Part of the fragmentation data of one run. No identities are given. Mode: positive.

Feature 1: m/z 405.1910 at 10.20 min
239.1073 5
253.1228 5
285.1483 5
303.3393 8
313.1437 5
327.1596 5
373.1277 5
373.1623 6
387.1813 5
405.1895 100

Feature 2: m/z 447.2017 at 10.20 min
119.0859 3
133.1014 4
189.0909 3
303.3480 4
337.1435 3
369.1696 3
415.1391 3
415.1749 4
429.1911 6
447.1991 100

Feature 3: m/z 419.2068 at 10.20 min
281.1173 5
289.2925 6
299.1273 7
313.1428 6
341.1381 5
341.1735 7
359.1469 8
387.1417 8
387.1801 5
419.2042 100

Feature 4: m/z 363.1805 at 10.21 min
215.1071 7
229.1223 6
243.1021 9
257.1178 8
285.1486 7
303.1215 12
303.1378 8
303.1581 7
331.1529 7
363.1775 100

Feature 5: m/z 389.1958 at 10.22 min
269.1175 8
311.1273 8
315.1580 7
329.1356 12
329.1728 8
357.1304 8
357.1687 7
371.1467 8
371.1834 9
389.1947 100

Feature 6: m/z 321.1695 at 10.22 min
201.0912 5
243.1382 5
247.1116 5
261.1118 6
261.1275 6
261.1483 7
261.1639 5
289.1430 5
293.1535 6
321.1679 100

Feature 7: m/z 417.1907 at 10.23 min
265.1226 4
279.1385 5
311.1624 4
339.1588 7
343.1536 4
357.1312 6
357.1679 8
385.1618 5
399.1797 7
417.1885 100

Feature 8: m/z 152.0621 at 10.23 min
61.0105 1
81.0704 2
96.0890 2
109.0650 2
110.0685 2
110.1048 1
124.0758 2
124.0841 2
143.0897 1
152.0620 100

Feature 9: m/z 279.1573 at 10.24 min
219.1016 3
219.1169 2
223.1117 2
233.1326 3
237.1274 3
247.0966 2
251.1069 3
251.1431 3
261.1275 3
279.1570 100

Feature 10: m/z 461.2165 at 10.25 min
133.1012 5
189.0910 4
303.3363 8
337.1439 4
341.1374 5
401.1584 10
429.1552 6
429.1915 5
443.2067 7
461.2149 100

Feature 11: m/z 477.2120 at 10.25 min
53.0220 4
133.1015 3
173.0964 3
187.1117 3
189.0912 4
201.0913 4
211.1120 3
253.1217 3
433.2202 4
477.2094 100

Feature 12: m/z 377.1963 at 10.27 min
239.1069 10
257.1172 13
274.1930 13
285.1119 11
299.1263 10
317.1380 17
317.1747 9
345.1319 12
345.1680 9
377.1944 100

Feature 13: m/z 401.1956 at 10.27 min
309.1489 4
323.1638 4
327.1587 4
341.1375 6
341.1744 7
355.1905 4
369.1319 4
369.1692 4
383.1840 6
401.1939 100

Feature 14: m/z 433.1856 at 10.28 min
173.0963 3
303.3383 6
313.1435 4
341.1748 3
373.1646 4
401.1597 4
401.1952 3
415.1768 4
415.2123 3
433.1838 100

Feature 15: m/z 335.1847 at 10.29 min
173.0960 5
215.1069 6
257.1173 5
275.1073 5
275.1278 8
275.1434 6
275.1636 5
303.1208 5
303.1593 6
335.1837 100

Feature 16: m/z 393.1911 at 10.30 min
185.0961 6
199.1119 7
255.1376 7
273.1117 6
291.1379 8
305.1539 7
319.1696 8
333.1483 11
347.1638 7
393.1886 100

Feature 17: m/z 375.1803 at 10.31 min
255.1019 6
255.1382 7
269.1169 7
283.1333 7
297.1481 7
315.1209 9
315.1577 11
343.1529 9
357.1688 6
375.1792 100

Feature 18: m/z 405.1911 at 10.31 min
239.1064 5
253.1221 5
271.1326 5
303.3458 5
313.1422 6
345.1300 7
345.1657 7
373.1281 5
373.1618 8
405.1889 100

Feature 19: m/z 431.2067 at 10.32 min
297.1483 5
311.1276 5
311.1635 6
325.1433 5
371.1490 6
371.1847 6
399.1432 7
399.1798 7
413.1960 8
431.2042 100

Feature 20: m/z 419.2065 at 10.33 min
119.0858 6
217.9908 7
281.1167 6
289.2934 13
299.1276 5
303.3316 8
313.1426 6
327.1588 6
387.1400 9
419.2041 100

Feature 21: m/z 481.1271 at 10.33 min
79.0548 25
81.0705 21
93.0704 25
105.0703 26
111.0809 22
119.0859 33
143.0526 25
143.0704 30
145.1011 22
481.1262 100

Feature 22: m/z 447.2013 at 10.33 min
107.0859 3
121.1016 3
173.0962 3
175.0752 3
191.1068 3
327.1577 3
341.1733 3
415.1734 5
429.1910 5
447.1989 100

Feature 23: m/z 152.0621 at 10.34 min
77.0852 1
96.0895 1
106.1437 1
110.0687 1
124.0220 1
124.0761 1
124.0839 3
124.1203 1
134.0683 1
152.0621 100

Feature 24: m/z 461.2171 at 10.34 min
107.0860 4
147.0805 4
161.0961 4
199.1116 4
220.1681 6
303.3454 5
429.1913 5
443.1711 4
443.2061 7
461.2148 100

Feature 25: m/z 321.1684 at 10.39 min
173.0961 1
201.0912 2
243.1382 2
261.1118 3
261.1273 3
261.1480 2
261.1636 1
275.1430 2
293.1540 2
321.1672 100

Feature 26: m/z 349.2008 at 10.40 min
215.1064 9
229.1221 11
243.1377 10
271.1323 10
289.1219 11
289.1428 15
289.1591 13
317.1369 13
331.1530 9
349.1995 100

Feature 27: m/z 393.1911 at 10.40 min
121.0401 13
175.0755 13
218.1299 16
255.1016 10
303.3360 10
333.1485 14
333.1855 10
365.1745 11
375.2292 14
393.1894 100

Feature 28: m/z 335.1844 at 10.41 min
215.1065 4
243.1016 4
261.1275 3
275.1067 4
275.1275 5
275.1431 4
289.1589 4
303.1203 4
307.1324 4
335.1833 100

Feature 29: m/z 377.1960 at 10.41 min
239.1067 7
253.1218 7
257.1172 9
285.1117 8
285.1478 8
299.1272 11
317.1357 14
345.1315 10
345.1683 10
377.1946 100

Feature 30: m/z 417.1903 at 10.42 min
297.1486 5
311.1638 4
325.1431 4
339.1588 4
343.1513 4
357.1677 6
385.1646 6
399.1801 5
399.2151 4
417.1890 100

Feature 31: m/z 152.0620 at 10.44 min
81.0704 2
82.0737 2
96.0893 2
109.0651 2
110.0605 1
110.0684 4
110.1048 1
124.0839 2
134.1046 3
152.0622 100

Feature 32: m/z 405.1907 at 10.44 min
227.1070 5
267.1382 6
271.1328 5
285.1488 5
299.1281 5
313.1436 4
327.1594 5
345.1671 7
373.1643 7
405.1893 100

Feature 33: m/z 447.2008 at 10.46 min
123.0808 3
255.1378 3
299.1278 3
303.3397 4
387.1437 3
387.1794 3
403.2100 3
415.1732 4
429.1905 4
447.1992 100

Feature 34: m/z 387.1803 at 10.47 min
281.1534 5
309.1483 5
313.1429 5
327.1215 5
327.1581 9
341.1736 6
355.1538 7
369.1696 7
369.2057 5
387.1787 100

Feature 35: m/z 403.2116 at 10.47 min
241.1227 7
283.1334 9
297.1493 8
311.1285 8
325.1435 7
325.1797 7
343.1526 13
371.1484 9
385.1641 8
403.2100 100

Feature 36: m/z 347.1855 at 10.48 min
227.1067 10
255.1018 8
273.1477 10
287.1274 14
287.1631 11
301.1793 8
315.1212 10
315.1576 9
329.1726 9
347.1829 100

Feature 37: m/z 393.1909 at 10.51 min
173.0961 10
227.1066 9
255.1013 8
255.1383 8
283.1327 8
319.1328 9
333.1482 11
333.1688 9
347.2005 9
393.1889 100

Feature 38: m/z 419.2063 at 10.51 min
225.1272 6
239.1065 5
289.2938 6
299.1272 5
303.3389 7
359.1478 5
359.1849 5
387.1794 5
401.1968 5
419.2039 100

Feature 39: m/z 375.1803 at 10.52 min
227.1065 7
255.1380 7
283.1330 8
297.1479 8
301.1432 7
315.1218 8
315.1574 11
343.1520 8
357.1671 8
375.1789 100

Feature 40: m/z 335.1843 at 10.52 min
215.1067 3
261.1274 4
275.1069 3
275.1274 4
275.1432 4
275.1640 3
289.1588 3
303.1200 3
317.1540 3
335.1834 100

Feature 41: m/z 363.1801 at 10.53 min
215.1066 7
229.1223 9
243.1375 7
271.1318 7
285.1479 8
303.1208 8
303.1372 11
303.1578 9
331.1525 8
363.1771 100

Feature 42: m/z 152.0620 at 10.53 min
81.0340 1
82.0373 3
93.0702 2
95.0496 1
96.0531 3
106.0736 2
107.0860 2
109.0651 1
124.0838 2
152.0621 100

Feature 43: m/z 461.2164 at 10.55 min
133.1014 4
171.1164 4
173.0957 3
177.0907 3
185.0959 4
215.1073 4
303.3322 4
383.1853 4
429.1891 5
461.2148 100

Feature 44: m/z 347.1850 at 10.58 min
227.1067 9
241.1220 9
255.1380 9
269.1173 8
273.1474 10
287.1276 15
287.1631 12
315.1584 10
329.1735 11
347.1825 100

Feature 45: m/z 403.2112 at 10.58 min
255.1380 7
283.1324 8
311.1638 7
325.1425 8
343.1520 12
343.1873 7
371.1472 8
371.1856 7
385.2013 10
403.2098 100

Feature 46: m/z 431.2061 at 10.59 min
173.0964 4
209.1326 4
279.1387 5
299.9022 5
339.1587 5
371.1497 4
371.1853 5
399.1801 5
413.1950 6
431.2043 100

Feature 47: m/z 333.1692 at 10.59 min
199.1117 7
213.0908 8
213.1273 7
259.1331 7
273.1121 9
273.1486 11
287.1644 7
301.1426 7
315.1577 7
333.1685 100

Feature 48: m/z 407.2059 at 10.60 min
95.0861 4
119.0860 7
121.0400 5
173.0964 4
241.1223 4
319.1691 4
347.1649 5
361.1795 4
379.1902 4
407.2043 100

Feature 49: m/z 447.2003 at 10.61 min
173.0964 3
217.9733 7
267.1382 3
303.3398 8
355.1538 4
415.1393 4
415.1755 6
429.1905 3
429.2285 4
447.1996 100

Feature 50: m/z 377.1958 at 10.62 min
173.0961 9
239.1065 8
257.1170 9
271.1325 8
299.1269 9
317.1379 9
317.1539 9
345.1311 11
345.1674 12
377.1947 100

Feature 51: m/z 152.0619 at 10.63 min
62.0587 1
109.0653 2
110.1054 2
124.0843 2
129.0546 2
152.0623 100

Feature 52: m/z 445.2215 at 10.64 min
239.1070 6
303.3411 8
325.1431 7
385.1639 7
385.2004 6
413.1594 10
413.1958 7
427.1742 6
427.2117 9
445.2206 100

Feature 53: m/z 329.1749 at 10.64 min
241.1222 8
255.1016 8
255.1379 9
269.1175 14
269.1535 16
283.1329 7
283.1690 10
297.1488 8
311.1640 12
329.1738 100

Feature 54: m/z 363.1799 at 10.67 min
229.1223 8
243.1021 7
271.1317 9
275.1977 8
303.1194 9
303.1370 9
303.1579 11
331.1513 8
345.2028 7
363.1768 100

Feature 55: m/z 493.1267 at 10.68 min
67.0549 22
93.0704 21
95.0859 22
105.0703 28
109.0653 25
117.0701 33
133.1014 26
143.0857 27
211.1484 28
493.1271 100

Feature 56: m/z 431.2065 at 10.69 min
107.0860 5
303.3311 4
325.1429 4
357.1700 4
371.1484 4
371.1836 6
385.2004 4
399.1801 6
413.1943 5
431.2039 100

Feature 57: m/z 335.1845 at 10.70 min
215.1066 3
243.1018 3
261.1275 4
275.1069 4
275.1273 3
275.1434 6
275.1639 4
279.1377 3
307.1695 3
335.1834 100

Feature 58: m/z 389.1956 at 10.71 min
255.1379 5
269.1176 5
297.1480 6
311.1638 6
315.1572 5
329.1371 9
329.1732 7
357.1324 6
357.1693 6
389.1944 100

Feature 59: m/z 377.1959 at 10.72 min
211.1117 9
239.1066 10
257.1172 9
271.1329 9
303.3440 9
317.1380 12
317.1746 8
345.1681 11
359.1805 8
377.1947 100

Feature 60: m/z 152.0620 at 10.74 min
82.0738 2
96.0895 2
110.1049 2
124.0839 2
124.1204 2
130.9836 1
134.1048 2
152.0621 100

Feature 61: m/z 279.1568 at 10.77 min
219.1025 2
219.1171 3
223.1117 2
223.1481 2
233.1328 3
237.1273 3
251.1066 4
251.1428 4
261.1278 3
279.1572 100

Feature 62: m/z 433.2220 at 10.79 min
107.0860 5
225.1279 5
281.1177 4
295.1327 4
303.3369 7
313.1429 4
327.1588 5
401.1579 7
401.1955 5
433.2200 100

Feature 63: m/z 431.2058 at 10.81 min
119.0861 3
173.0964 3
187.1120 4
227.1071 3
283.1330 3
371.1855 5
399.1803 5
399.2175 3
413.2330 3
431.2048 100

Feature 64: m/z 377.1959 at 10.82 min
157.1014 7
243.1384 8
257.1177 10
271.1324 8
285.1122 8
317.1346 9
317.1738 11
345.1290 8
345.1672 14
377.1937 100

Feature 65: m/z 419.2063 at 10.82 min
173.0961 5
253.1225 5
267.1381 5
289.2927 7
303.3337 6
327.1227 4
341.1747 4
359.1848 4
387.1782 6
419.2041 100

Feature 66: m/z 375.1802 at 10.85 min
241.1225 5
255.1021 5
255.1380 6
297.1480 5
315.1207 5
315.1570 9
343.1526 7
357.1676 5
357.2056 5
375.1786 100

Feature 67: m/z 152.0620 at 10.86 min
69.9433 1
96.0895 2
106.0736 2
109.0654 2
110.0686 2
110.1049 3
124.0764 2
124.0843 3
146.8908 1
152.0623 100

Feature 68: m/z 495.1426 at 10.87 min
79.0549 24
81.0705 22
93.0704 27
105.0702 23
119.0858 26
131.0857 22
133.1015 27
145.1013 30
171.1172 22
495.1413 100

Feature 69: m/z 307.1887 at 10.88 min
233.1323 4
247.1115 5
247.1328 6
247.1481 6
261.1637 4
265.1225 5
279.1380 7
279.1745 5
289.1586 3
307.1882 100

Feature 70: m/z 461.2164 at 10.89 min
81.0705 3
145.1013 4
157.1015 3
211.1118 4
213.1271 3
303.3283 6
303.3495 3
341.1747 4
429.1898 5
461.2148 100

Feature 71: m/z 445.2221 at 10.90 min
119.0859 5
133.1015 4
145.1012 5
339.1589 4
367.1536 4
413.1592 8
413.1957 6
427.2111 7
427.2467 5
445.2204 100

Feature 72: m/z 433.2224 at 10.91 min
161.0963 5
175.0755 6
189.0911 5
215.1071 7
303.3396 11
309.1490 5
341.1741 5
401.1572 5
415.2124 6
433.2203 100

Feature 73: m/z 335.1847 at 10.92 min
215.1065 2
275.1268 2
275.1428 3
275.1634 2
289.1586 2
293.1540 2
307.1331 2
307.1703 2
317.1534 2
335.1827 100

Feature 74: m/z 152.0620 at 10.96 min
79.0548 1
81.0705 1
95.0493 1
96.0529 1
96.0894 2
109.0653 2
110.1050 2
124.0761 2
124.0842 2
152.0622 100

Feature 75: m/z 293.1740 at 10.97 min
233.1173 4
233.1325 4
237.1274 3
247.1482 4
251.1427 4
261.1485 4
265.1221 5
265.1588 4
275.1428 3
293.1725 100

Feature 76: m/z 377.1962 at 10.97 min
211.1120 7
225.1275 7
239.1066 8
257.1163 7
271.1334 8
317.1365 10
317.1529 9
345.1656 8
359.1811 8
377.1930 100

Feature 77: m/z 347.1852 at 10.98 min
171.1167 6
227.1427 5
241.1222 5
255.1010 5
255.1378 5
287.1271 8
287.1633 11
315.1581 7
329.1721 7
347.1829 100

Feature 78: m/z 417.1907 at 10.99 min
157.1013 3
211.1117 3
283.1330 3
297.1487 3
311.1649 4
339.1589 4
357.1670 5
385.1642 6
399.1793 4
417.1887 100

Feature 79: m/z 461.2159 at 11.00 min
109.0651 3
121.1014 4
133.1012 3
173.0961 4
218.7714 6
265.1226 3
303.3413 8
429.1903 5
443.2067 4
461.2143 100

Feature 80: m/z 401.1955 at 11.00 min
267.1379 4
281.1538 4
309.1490 5
323.1640 5
341.1379 5
341.1740 9
355.1889 5
369.1676 5
383.1825 5
401.1941 100

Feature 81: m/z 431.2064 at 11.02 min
107.0860 3
131.0858 3
303.3401 3
339.1583 4
353.1376 4
387.2150 3
399.1800 4
413.1964 3
413.2316 3
431.2042 100

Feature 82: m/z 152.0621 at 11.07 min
81.0705 2
82.0739 1
95.0859 2
96.0894 2
106.0736 2
110.1049 3
124.0758 2
124.0841 3
134.1045 2
152.0622 100

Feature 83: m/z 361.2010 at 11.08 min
227.1064 8
241.1222 9
269.1174 7
287.1635 8
301.1427 12
301.1790 7
329.1369 7
329.1741 12
343.1880 7
361.1990 100

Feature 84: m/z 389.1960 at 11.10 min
209.1326 4
269.1176 5
269.1536 4
283.1330 4
311.1631 4
329.1350 5
329.1712 5
357.1678 7
371.1848 5
389.1940 100

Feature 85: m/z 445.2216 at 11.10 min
119.0859 4
123.0807 4
133.1014 5
135.0807 5
173.0963 4
413.1600 4
413.1960 6
413.2322 4
427.2119 5
445.2204 100

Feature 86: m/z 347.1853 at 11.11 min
199.1116 4
227.1066 5
241.1225 5
255.1377 5
269.1538 6
287.1274 6
287.1633 8
315.1580 8
329.1703 5
347.1831 100

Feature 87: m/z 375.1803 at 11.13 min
227.1066 6
241.1223 6
283.1326 6
297.1485 5
301.1436 6
315.1565 12
315.1928 5
343.1529 10
343.1898 6
375.1786 100

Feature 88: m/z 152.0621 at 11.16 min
81.0705 2
83.0496 2
96.0894 4
110.0684 2
110.1048 3
111.0445 3
124.0838 2
129.0549 3
134.1046 2
152.0623 100

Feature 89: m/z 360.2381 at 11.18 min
91.0548 51
239.1433 42
254.1258 46
286.1520 43
300.1298 63
300.1668 76
303.3340 100
314.2191 45
328.1602 63
342.1774 59

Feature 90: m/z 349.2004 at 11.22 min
275.1415 3
289.1222 5
289.1430 5
289.1590 6
289.1794 3
303.1742 3
321.1475 3
321.1850 4
331.1869 3
349.1989 100

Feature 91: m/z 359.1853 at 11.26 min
225.1274 5
253.1586 5
267.1385 6
281.1535 7
285.1484 6
299.1281 8
299.1642 12
327.1588 8
341.1730 7
359.1845 100

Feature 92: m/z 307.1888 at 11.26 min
233.1333 2
237.1276 2
247.1125 2
247.1337 2
247.1489 3
261.1648 2
265.1225 2
279.1378 2
279.1755 2
307.1891 100

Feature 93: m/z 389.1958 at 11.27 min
237.1280 4
269.1538 3
303.3436 3
315.1591 3
329.1353 4
329.1715 5
357.1326 3
357.1676 5
371.1853 3
389.1942 100

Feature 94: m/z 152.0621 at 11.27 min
81.0704 2
95.0861 3
96.0812 2
96.0894 3
107.0859 2
110.1049 3
124.0758 2
124.0842 3
134.1044 2
152.0621 100

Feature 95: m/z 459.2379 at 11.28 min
107.0859 5
121.1015 6
133.1014 5
145.1009 5
227.1067 5
303.3315 9
427.1768 6
427.2108 5
441.2270 6
459.2358 100

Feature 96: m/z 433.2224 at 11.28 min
107.0860 4
133.1013 4
149.0964 4
165.0912 5
171.1171 4
187.1118 4
197.1329 4
253.1588 4
323.1641 5
433.2203 100

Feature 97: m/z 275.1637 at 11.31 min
159.1169 4
173.0961 4
173.1325 3
187.1119 5
201.0910 4
201.1274 4
215.1068 7
215.1431 6
257.1535 5
275.1622 100

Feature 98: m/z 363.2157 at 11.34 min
211.1114 2
225.1274 2
261.1278 2
275.1431 3
303.1384 3
303.1588 2
317.1537 2
331.1895 2
345.1854 2
363.2147 100

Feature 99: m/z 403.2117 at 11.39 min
119.0856 4
157.1012 4
211.1117 4
271.2827 7
325.1790 4
343.1531 4
343.1898 4
371.1849 4
385.2000 4
403.2094 100

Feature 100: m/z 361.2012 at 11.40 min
157.1011 4
227.1066 4
241.1224 4
255.1377 4
287.1637 5
301.1429 4
301.1793 5
329.1732 5
343.1897 4
361.1988 100

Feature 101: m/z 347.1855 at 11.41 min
157.1013 4
171.1171 4
255.1380 4
269.1527 4
287.1276 5
287.1434 4
287.1632 8
315.1581 7
329.1748 4
347.1841 100

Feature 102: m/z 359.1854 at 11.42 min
225.1277 5
267.1380 5
281.1533 5
285.1479 6
299.1265 5
299.1637 9
327.1584 8
341.1732 5
341.2108 5
359.1820 100

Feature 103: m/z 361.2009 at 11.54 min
171.1170 5
195.1162 5
199.1115 5
227.1060 5
287.1631 5
301.1408 6
301.1759 6
329.1735 5
343.1894 5
361.1985 100

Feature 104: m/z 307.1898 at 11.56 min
233.1328 4
247.1120 5
247.1469 5
265.1225 5
275.1640 4
279.1386 4
279.1958 5
289.1591 4
289.1801 3
307.1887 100

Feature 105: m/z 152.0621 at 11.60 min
81.0705 1
82.0739 2
95.0862 2
96.0895 4
110.1051 2
117.9897 1
129.0554 2
134.1051 2
137.0600 2
152.0624 100

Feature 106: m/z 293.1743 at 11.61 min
95.0861 6
233.1326 9
237.1278 6
247.1482 6
251.1431 8
265.1225 6
265.1587 8
275.1432 6
275.1643 5
293.1728 100

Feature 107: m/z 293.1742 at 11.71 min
95.0859 5
219.1169 6
233.1326 10
247.1478 8
251.1428 11
265.1223 7
265.1584 11
275.1432 7
278.1301 5
293.1729 100

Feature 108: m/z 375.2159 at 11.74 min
81.0705 3
95.0861 3
131.0857 3
213.1275 3
269.1536 3
283.1329 3
315.1586 4
315.1960 4
343.1909 4
375.2148 100

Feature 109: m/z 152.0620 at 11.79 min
81.0705 2
95.0860 3
96.0892 2
106.0737 1
109.1017 1
110.0687 2
110.1049 3
124.0839 2
137.0597 3
152.0622 100

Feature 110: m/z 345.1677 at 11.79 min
211.1117 4
217.9460 3
225.1276 4
271.1328 4
271.1692 4
285.1485 5
285.1852 6
313.1799 6
327.2307 3
345.1676 100

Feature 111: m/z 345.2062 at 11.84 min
133.1014 5
225.1273 5
239.1430 5
267.1384 6
271.1699 7
285.1489 8
285.1844 9
313.1798 7
327.1943 6
345.2044 100

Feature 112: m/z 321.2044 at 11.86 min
109.1018 1
233.1325 1
247.1481 1
261.1276 1
261.1628 1
261.1845 1
279.1383 1
293.1534 1
303.1949 1
321.2040 100

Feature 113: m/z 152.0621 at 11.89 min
82.0738 2
95.0861 2
96.0893 3
109.1014 2
110.1049 3
124.0842 2
124.1204 2
134.1043 2
137.0596 2
152.0621 100

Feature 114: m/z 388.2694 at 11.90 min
133.1013 82
135.0812 77
268.1775 54
296.1706 63
303.3415 100
314.1819 60
328.1575 67
352.1971 60
356.1919 77
370.2430 60

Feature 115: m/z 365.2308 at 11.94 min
159.1171 2
211.1122 2
263.1433 2
277.1595 2
291.1389 3
305.1542 3
305.1904 4
347.1646 2
347.2013 3
365.2307 100

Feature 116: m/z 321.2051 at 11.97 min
95.0860 2
247.1482 2
261.1279 2
261.1632 3
279.1376 2
289.1797 3
293.1537 2
293.2107 3
303.1747 2
321.2040 100

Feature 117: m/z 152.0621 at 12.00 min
82.0738 2
95.0860 1
96.0895 3
110.1050 3
111.0811 1
124.0762 1
124.0837 2
124.1203 2
134.1050 1
152.0622 100

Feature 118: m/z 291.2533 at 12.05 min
81.0705 69
95.0860 90
107.0859 68
109.1016 68
121.1014 100
133.1013 69
135.1169 94
249.1272 69
263.1431 75
263.1664 68

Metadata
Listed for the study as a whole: Synechococcus, environmental samples
Acquired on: Orbitrap QExactive HF
Study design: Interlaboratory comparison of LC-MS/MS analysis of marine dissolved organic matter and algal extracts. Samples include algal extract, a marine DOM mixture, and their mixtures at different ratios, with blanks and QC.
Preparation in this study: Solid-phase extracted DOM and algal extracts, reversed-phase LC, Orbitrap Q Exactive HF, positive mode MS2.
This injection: material: marine DOM
Title: DOM Interlab-LCMS 2021 - lab15
Tags: DOM, Interlab Study
Repository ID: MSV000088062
